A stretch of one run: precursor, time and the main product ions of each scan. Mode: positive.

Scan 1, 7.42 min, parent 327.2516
msms = [(109.1013,24),(127.1108,52),(128.1205,27),(252.1234,20),(285.2722,22),(291.0090,16),(325.1703,21),(325.7305,16),(327.2503,100)]

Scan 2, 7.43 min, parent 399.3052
msms = [(109.0224,7),(199.1579,7),(257.7867,10),(282.7431,5),(322.1553,8),(357.7514,2),(363.2044,3),(364.9058,11),(377.0967,3),(394.4570,7),(396.9435,5),(397.2885,7),(399.3046,100)]

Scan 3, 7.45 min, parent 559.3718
msms = [(125.1284,26),(134.1028,31),(188.2256,25),(340.9156,36),(342.1884,32),(345.4176,38),(357.1872,26),(367.2405,32),(374.7468,38),(377.0312,36),(383.9302,29),(408.2253,32),(413.2717,26),(419.6569,39),(448.2708,37),(526.3354,80),(526.8443,52),(527.3353,59),(527.8641,32),(543.4014,26),(551.2476,35),(555.4895,29),(556.3409,63),(556.5408,29),(556.8394,65),(557.3925,28),(557.8358,46),(559.3715,100)]

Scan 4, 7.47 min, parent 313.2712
msms = [(95.0552,6),(125.1284,11),(126.0072,4),(149.0557,7),(198.2181,12),(216.2069,5),(257.2566,6),(273.1866,7),(291.3081,7),(310.6742,8),(311.2515,21),(313.2715,100)]

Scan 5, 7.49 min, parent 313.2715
msms = [(95.0874,15),(106.9481,9),(109.0954,2),(123.1240,17),(146.0844,6),(149.0573,15),(203.1358,16),(221.2290,9),(230.1995,13),(239.2326,8),(255.1226,12),(257.2361,12),(275.2504,10),(311.2820,12),(313.2729,100)]

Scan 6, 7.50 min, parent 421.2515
msms = [(90.9726,15),(283.0551,18),(310.8432,18),(353.2648,100),(354.2771,27),(355.2907,23),(355.8311,3),(376.2440,18),(403.9865,19),(419.2093,20),(419.2582,20)]

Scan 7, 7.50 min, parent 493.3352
msms = [(115.1328,28),(133.1000,34),(156.9484,27),(166.0843,30),(197.0517,35),(218.8582,28),(254.1419,42),(276.1493,39),(308.2273,38),(327.8542,26),(329.3034,27),(350.2737,29),(352.7553,39),(356.9020,29),(377.2252,27),(384.2391,30),(458.3063,32),(460.2908,44),(461.2982,35),(461.3281,33),(468.7751,26),(474.8234,38),(482.3387,38),(490.2877,26),(490.7946,96),(491.3287,44),(491.8047,35),(493.3321,100)]

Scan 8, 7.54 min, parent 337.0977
msms = [(319.2299,100),(319.2867,89),(333.2279,75),(335.2256,52),(335.2657,32)]

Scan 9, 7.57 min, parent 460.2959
msms = [(132.9901,15),(144.0710,7),(163.0386,3),(232.1155,18),(296.1977,13),(313.2100,20),(326.9041,7),(330.1872,17),(331.2188,14),(332.2193,10),(351.7027,13),(354.2605,13),(390.2010,16),(406.2628,13),(416.2406,14),(434.8350,17),(449.3137,13),(455.0067,21),(456.7746,5),(457.2044,12),(457.3109,17),(457.3874,15),(457.8132,11),(458.2647,11),(458.3138,25),(460.2990,100)]

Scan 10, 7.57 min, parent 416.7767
msms = [(133.0911,51),(135.0431,62),(168.0811,35),(174.0712,40),(174.7941,22),(265.1515,49),(295.1908,100),(296.1953,55),(313.1954,80),(326.1561,44),(331.2036,41),(353.2647,60),(362.0994,13),(369.2242,45),(413.5000,24),(414.0587,22),(414.9908,36),(415.2477,54)]

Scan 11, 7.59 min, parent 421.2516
msms = [(169.0630,6),(193.0050,11),(195.7884,9),(224.8350,9),(226.1560,11),(243.1232,7),(264.2285,8),(286.9332,11),(335.2043,7),(348.7710,4),(353.2647,100),(354.2671,38),(354.9162,5),(355.2770,26),(356.1697,6),(356.3501,7),(356.9327,4),(375.2442,15),(375.2623,11),(376.2403,8),(393.2618,6),(419.1326,8),(419.2174,8)]

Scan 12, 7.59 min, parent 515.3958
msms = [(95.9093,18),(131.9980,12),(134.1102,13),(149.0052,14),(223.0423,22),(223.0776,14),(224.0507,18),(227.0369,14),(231.1366,21),(240.8073,18),(277.1761,15),(295.1928,19),(296.1927,15),(313.2024,16),(331.2178,16),(350.2549,86),(350.7598,45),(351.2602,18),(352.2552,18),(353.2657,17),(353.3131,13),(370.7746,15),(405.2523,15),(433.1057,17),(480.2174,14),(499.4449,13),(512.3648,15),(515.3934,100)]

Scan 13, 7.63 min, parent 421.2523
msms = [(167.1843,15),(317.1924,13),(337.8040,8),(353.2656,100),(354.0732,4),(354.2609,39),(355.0739,5),(355.2712,22),(355.3702,7),(357.4105,12),(359.6643,7),(363.2592,15),(375.1915,12),(375.2493,9),(377.3149,13),(394.2216,11),(419.2560,18)]

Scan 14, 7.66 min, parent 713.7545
msms = [(226.9497,10),(308.8604,10),(385.1841,10),(398.0042,10),(488.9095,10),(498.9163,9),(630.4075,10),(643.4118,9),(690.7582,100),(691.0860,74),(691.4282,28),(691.7618,35),(692.0784,19),(692.4195,13),(695.3622,9),(696.0552,10),(696.1077,13),(696.4438,12),(697.5683,10),(709.7699,13),(710.1252,10),(710.7455,17),(710.8945,12),(710.9901,10),(711.0911,16),(711.4255,14),(711.7560,18),(712.1528,10)]

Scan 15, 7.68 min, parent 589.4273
msms = [(132.9828,11),(135.0474,10),(195.9747,13),(231.9331,8),(235.1359,10),(263.1260,17),(267.8315,9),(293.2993,7),(302.9802,10),(318.1318,9),(318.8351,8),(326.8062,8),(502.2993,14),(523.7979,17),(524.8010,14),(528.0342,11),(535.0598,4),(548.1033,14),(548.2943,4),(556.8282,5),(557.3403,11),(566.9957,10),(570.8554,9),(574.8475,8),(585.5097,4),(589.4294,100)]

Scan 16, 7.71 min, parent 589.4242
msms = [(226.9440,18),(232.1215,15),(235.1303,13),(253.1210,5),(263.1167,16),(271.1451,10),(303.8961,13),(335.1678,17),(377.2220,14),(382.9105,10),(438.2615,16),(461.1835,16),(512.8102,21),(523.1573,13),(523.2756,17),(523.8404,18),(547.7362,9),(587.0964,8),(587.1832,12),(587.5884,9),(589.4239,100)]

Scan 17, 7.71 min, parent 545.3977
msms = [(192.9165,12),(204.0591,17),(226.9590,14),(274.8745,12),(309.0531,9),(325.2112,22),(398.9860,9),(408.2429,13),(420.1601,14),(434.8638,9),(473.7838,6),(480.2829,18),(491.2365,11),(509.8405,11),(512.8019,23),(520.3975,10),(543.3337,19),(545.4037,100)]

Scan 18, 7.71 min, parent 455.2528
msms = [(295.1776,22),(319.8815,18),(359.1548,17),(394.6880,11),(398.4256,18),(411.2364,14),(414.2206,14),(415.2461,22),(426.7008,29),(442.0782,15),(448.2303,9),(453.2039,23),(453.2420,28),(453.2840,22),(453.5345,15),(455.2560,100)]

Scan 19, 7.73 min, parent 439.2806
msms = [(264.8629,12),(329.8723,8),(334.1554,22),(343.9332,14),(364.1092,16),(374.2357,17),(377.1986,14),(387.2810,10),(394.4071,12),(437.2784,12),(439.2784,100)]

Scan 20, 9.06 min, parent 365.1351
msms = [(121.9063,6),(133.1236,7),(158.9649,21),(159.9683,7),(161.1057,2),(170.8748,7),(175.0736,7),(185.1349,8),(203.0517,5),(222.1013,7),(226.9523,23),(227.9563,6),(228.0585,8),(228.8798,5),(243.0899,4),(294.9324,6),(310.7359,5),(315.0735,5),(321.1118,7),(345.1758,5),(363.2489,4),(363.3361,3),(365.1357,100)]

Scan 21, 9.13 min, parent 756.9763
msms = [(200.9473,18),(226.9530,36),(248.8714,17),(294.9362,17),(313.1514,18),(401.2053,17),(430.9109,18),(437.1973,21),(556.7894,17),(566.8640,16),(620.4259,27),(686.4473,34),(686.9048,17),(706.0032,21),(722.3594,18),(722.4825,100),(722.9809,92),(723.4590,46),(723.4969,60),(723.7509,17),(724.5007,19),(736.0002,37),(752.4962,17),(752.9816,17),(753.0117,25),(753.4763,21),(753.9922,25),(754.6435,17)]

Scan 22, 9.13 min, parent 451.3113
msms = [(117.9115,12),(135.0482,11),(139.1099,14),(188.9788,14),(190.9733,14),(226.9539,10),(251.1026,14),(259.0252,27),(261.0202,15),(273.9888,20),(275.1266,9),(318.3539,19),(321.8688,14),(337.1180,12),(337.3080,18),(338.3214,16),(338.3507,18),(362.9307,18),(379.0079,16),(381.2988,18),(382.3009,19),(413.1819,13),(437.2514,13),(437.3971,14),(440.3200,18),(449.2822,16),(449.3835,12),(451.3104,100)]

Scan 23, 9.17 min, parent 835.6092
msms = [(158.9668,10),(159.1862,7),(174.0793,9),(226.9506,20),(294.9321,6),(306.1738,7),(362.9140,7),(430.0014,7),(430.9148,8),(431.9187,7),(462.8702,6),(480.1313,6),(480.3406,7),(493.2513,6),(561.8532,7),(566.8923,25),(567.8860,7),(624.8995,7),(634.8751,11),(635.8686,6),(636.8577,6),(638.0386,6),(700.9476,11),(702.8571,6),(805.5234,9),(815.1952,8),(816.6165,7),(835.6143,100)]

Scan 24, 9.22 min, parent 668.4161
msms = [(226.9501,41),(306.1937,22),(311.2943,25),(332.2188,24),(362.9248,61),(430.9130,46),(441.9062,25),(498.9049,34),(526.1156,25),(571.0986,22),(598.4207,30),(598.8971,26),(599.3705,23),(604.8650,23),(612.9011,23),(626.8595,27),(634.4183,65),(634.9172,89),(635.4357,51),(660.7642,23),(664.4410,65),(664.9308,78),(665.1766,23),(665.4430,100),(665.9411,44),(666.4144,46),(666.4520,60),(668.4122,42)]

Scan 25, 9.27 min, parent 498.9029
msms = [(90.9785,10),(103.8527,10),(158.9704,11),(161.1583,7),(226.9513,100),(226.9981,8),(228.9552,10),(235.7443,8),(294.9400,7),(301.0992,6),(318.8572,7),(331.1754,6),(333.2577,8),(361.1380,7),(362.8725,9),(362.9244,39),(362.9749,7),(386.8468,8),(402.2570,6),(410.3653,5),(430.9221,10),(456.8343,9),(457.3747,7),(466.8132,10),(496.3286,20),(496.8465,8),(497.2769,9),(497.3949,7)]

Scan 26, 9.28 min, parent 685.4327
msms = [(133.0864,8),(226.9463,7),(293.7875,9),(381.8868,9),(383.1286,6),(407.3225,12),(412.9172,7),(430.9173,7),(481.2212,6),(490.8837,8),(498.8926,7),(546.8701,11),(579.5540,7),(598.8984,14),(614.0492,9),(637.2582,6),(650.3990,8),(664.4280,9),(667.5562,7),(674.0980,8),(683.5453,7),(685.4332,100)]

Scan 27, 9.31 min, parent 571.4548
msms = [(184.8848,6),(226.9482,6),(375.1020,6),(417.7393,7),(442.7053,5),(445.0116,5),(489.8029,5),(498.9015,5),(501.2026,7),(502.7009,5),(508.2857,5),(527.3941,5),(540.3490,9),(547.8376,7),(567.3986,8),(567.6689,5),(568.0222,8),(568.0626,6),(568.1907,5),(568.3831,92),(568.6830,9),(568.7839,5),(568.8886,100),(569.2539,7),(569.3848,27),(569.5768,5),(569.8924,25),(571.4507,35)]

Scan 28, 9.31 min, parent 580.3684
msms = [(137.9962,15),(240.8470,15),(337.0939,15),(374.9285,15),(377.3141,16),(380.4134,19),(393.1426,16),(439.7578,15),(442.8771,13),(447.9062,34),(498.8881,15),(509.6597,16),(510.8492,17),(515.9247,15),(546.3722,52),(546.7294,15),(546.8751,100),(547.3713,46),(547.8673,23),(548.2756,13),(548.3580,16),(576.0316,15),(576.3928,33),(576.8819,46),(577.3821,35),(577.4561,17),(577.8787,43),(578.3934,18)]

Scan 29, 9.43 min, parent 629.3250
msms = [(111.0565,9),(153.9931,11),(241.0980,10),(296.2355,12),(311.2968,8),(312.2914,11),(313.1361,9),(327.2390,9),(332.3464,11),(341.3252,10),(379.6500,9),(430.9713,8),(443.4565,9),(485.4354,8),(493.3468,100),(494.3571,67),(495.3621,33),(582.9951,10),(583.2451,9),(598.3957,23),(612.0538,13),(625.6203,14),(626.3872,10),(627.0549,11),(627.0997,10),(627.3839,9),(627.4836,11),(627.5185,8)]

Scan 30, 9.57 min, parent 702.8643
msms = [(90.9760,13),(133.0839,15),(158.9650,28),(226.9511,52),(227.9492,13),(298.9095,14),(362.9242,23),(362.9558,14),(365.1263,14),(418.2319,16),(422.6846,12),(427.8687,17),(430.9111,100),(470.8589,11),(498.8975,21),(566.8807,36),(566.9128,20),(567.8920,14),(619.3716,12),(620.4124,14),(640.8649,12),(665.9311,12),(670.3711,15),(672.6250,16),(699.4039,15),(699.4775,13),(699.8356,13),(700.9997,11)]

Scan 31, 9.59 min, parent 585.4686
msms = [(160.9307,31),(226.9559,26),(242.9151,32),(361.4439,19),(362.9212,16),(378.9051,24),(379.9092,15),(428.7710,33),(430.9044,21),(465.2140,31),(486.4086,25),(507.3218,11),(519.2761,28),(549.7125,12),(553.3743,29),(554.3712,26),(554.4266,11),(554.9000,17),(556.7770,8),(569.1785,29),(583.0277,26),(583.4603,21),(583.4988,21),(583.9027,24),(585.4727,100)]

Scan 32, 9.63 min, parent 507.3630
msms = [(131.0735,9),(163.9343,6),(226.9524,6),(232.1245,9),(264.9311,7),(279.8633,8),(306.8910,6),(335.0075,10),(341.2587,6),(343.2656,7),(349.2470,7),(363.2522,12),(373.2162,7),(395.2260,8),(430.9255,10),(437.2412,8),(439.1612,7),(443.1335,8),(456.0303,11),(463.0619,7),(474.2909,9),(474.8199,8),(483.2711,10),(499.3605,8),(504.3186,9),(504.4528,8),(504.8100,8),(507.3611,100)]

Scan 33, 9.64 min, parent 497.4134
msms = [(86.8702,11),(158.9629,14),(224.2743,5),(226.9509,100),(227.9706,12),(228.7978,8),(265.0023,10),(294.9401,16),(360.4422,6),(362.7547,12),(362.9280,45),(363.9119,12),(364.9682,10),(370.9471,13),(377.2104,13),(377.4115,6),(430.8988,13),(434.8887,9),(447.9186,13),(466.3410,18),(467.2774,7),(494.3648,10),(495.2636,6),(495.3611,8),(495.4098,9),(495.4408,7),(495.5693,8),(497.4133,35)]

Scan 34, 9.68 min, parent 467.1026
msms = [(226.9439,24),(264.9277,32),(294.9314,29),(329.2545,20),(339.1917,18),(357.8582,10),(358.7059,15),(430.9171,21),(437.1744,34),(460.7047,5),(464.2274,34),(464.2617,14),(465.2451,37),(465.2873,36),(467.0972,100)]

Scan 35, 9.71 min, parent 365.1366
msms = [(158.9600,31),(158.9978,4),(160.0058,9),(177.2289,7),(180.9874,7),(189.1343,13),(208.0623,5),(226.9517,79),(227.0853,4),(227.9577,15),(228.9487,7),(302.1677,7),(362.2428,10),(363.1629,8),(363.1901,13),(363.2597,9),(365.1372,100)]

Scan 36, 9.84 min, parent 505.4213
msms = [(148.1148,31),(158.9649,22),(175.0309,21),(184.8885,27),(226.9469,8),(232.9014,29),(294.1321,29),(305.1360,30),(320.8626,28),(375.3223,23),(441.3460,21),(459.2619,24),(491.8233,21),(503.0945,8),(503.4302,22),(505.4189,100)]

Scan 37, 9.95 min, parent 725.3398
msms = [(90.9726,6),(116.0122,5),(158.9600,19),(169.9204,3),(226.9492,100),(227.9486,7),(281.0228,6),(314.8000,7),(318.9347,3),(430.9082,7),(446.8821,5),(521.3699,12),(521.4733,6),(522.8423,6),(537.3551,4),(589.5140,3),(593.1780,5),(657.8198,4),(683.2747,7),(686.4468,6),(707.2952,6),(722.4565,5)]

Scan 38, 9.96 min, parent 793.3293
msms = [(90.9707,10),(116.1152,10),(137.9565,11),(158.9618,8),(184.8930,12),(202.9259,11),(226.8776,8),(226.9500,100),(227.9582,14),(252.8831,8),(288.9253,12),(293.1391,12),(294.9361,60),(294.9959,14),(297.2425,13),(298.2378,14),(315.1779,13),(378.2658,11),(431.7763,9),(435.3280,7),(521.3813,37),(522.3876,18),(539.3409,8),(658.8259,9),(725.3001,13),(768.8556,9),(789.0032,8),(789.8756,9)]

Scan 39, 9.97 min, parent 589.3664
msms = [(95.0863,3),(521.3799,100),(522.3802,45),(523.3819,14),(542.6229,3)]

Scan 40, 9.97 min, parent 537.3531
msms = [(98.9423,5),(145.9064,6),(162.9492,7),(336.9257,8),(365.2031,8),(421.1878,7),(430.8956,6),(453.7920,8),(480.4737,13),(494.9834,12),(514.9846,14),(527.5584,5),(533.8126,12),(537.3528,100)]

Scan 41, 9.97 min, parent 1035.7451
msms = [(200.9488,3),(242.9303,4),(263.0870,4),(378.8968,3),(383.1355,3),(391.1638,4),(418.8953,4),(438.1146,4),(488.0159,3),(528.8484,3),(536.9211,3),(537.0687,5),(537.1719,3),(537.3533,100),(538.3569,32),(539.3568,14),(540.3542,4),(542.3539,3)]

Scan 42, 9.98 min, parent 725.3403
msms = [(109.1057,20),(147.8070,19),(158.9569,14),(179.9973,12),(182.8956,16),(223.0919,12),(225.1121,14),(226.0974,16),(226.9490,100),(227.1564,9),(227.2006,3),(227.9540,33),(228.9568,12),(252.8639,15),(268.8486,15),(306.9007,11),(456.8626,14),(519.8607,12),(522.4097,14),(524.8235,12),(589.8375,7),(680.8727,16),(685.4039,11),(686.1335,12),(688.9466,7),(707.3424,10)]

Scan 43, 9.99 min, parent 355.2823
msms = [(93.9313,8),(95.0864,11),(109.0996,8),(127.1091,12),(155.1360,10),(165.8023,6),(194.0320,7),(202.1725,3),(220.9361,10),(227.1716,9),(279.9862,8),(283.7891,6),(284.0909,3),(288.9243,23),(289.1522,3),(312.0094,10),(313.0193,9),(317.7629,10),(321.0640,2),(325.9830,7),(327.2563,10),(328.8353,13),(337.8949,5),(343.4090,12),(353.6682,11),(355.2813,100)]

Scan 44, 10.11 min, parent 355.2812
msms = [(95.0922,22),(109.1016,22),(128.1151,20),(137.1278,23),(155.1185,18),(155.1409,22),(156.1465,28),(222.0290,23),(313.0261,15),(355.2849,100)]

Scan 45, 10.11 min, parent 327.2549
msms = [(104.8568,14),(127.1045,23),(157.9199,20),(182.9333,26),(191.1729,24),(215.1287,20),(219.8456,24),(247.8943,19),(261.8876,19),(269.1817,28),(285.2830,19),(287.1819,24),(288.7020,9),(288.9286,12),(295.1190,15),(298.6857,27),(316.9259,25),(324.2888,18),(324.6760,14),(327.2517,100)]

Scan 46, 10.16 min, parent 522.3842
msms = [(152.8169,16),(235.1514,15),(323.1038,13),(337.1089,12),(340.2444,10),(349.2281,10),(355.2760,16),(370.4294,10),(375.0021,5),(377.2729,24),(377.3067,5),(378.2579,17),(379.3586,11),(438.4778,18),(477.8080,16),(482.7458,4),(486.8828,12),(500.9714,12),(504.1886,17),(505.1678,8),(518.9769,16),(522.3855,100)]

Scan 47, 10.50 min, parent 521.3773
msms = [(221.8760,26),(224.0545,21),(288.2540,29),(355.2896,30),(376.2074,20),(377.2589,24),(412.0981,18),(494.6012,16),(498.8420,10),(499.1355,17),(514.3735,9),(521.3807,100)]

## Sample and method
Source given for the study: Homo sapiens
Acquired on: maXis
Preparation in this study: Moist swabs (50% ethanol), extracted in ethanol-water (1:1); reverse-phase C18 LC, ESI positive, Bruker maXis Impact MS/MS.
Study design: Skin swabs from many body sites of two healthy volunteers were analysed by LC-MS/MS to map the molecular composition of the skin surface in 3D. Beauty products used by the subjects and blanks are also included.
Title: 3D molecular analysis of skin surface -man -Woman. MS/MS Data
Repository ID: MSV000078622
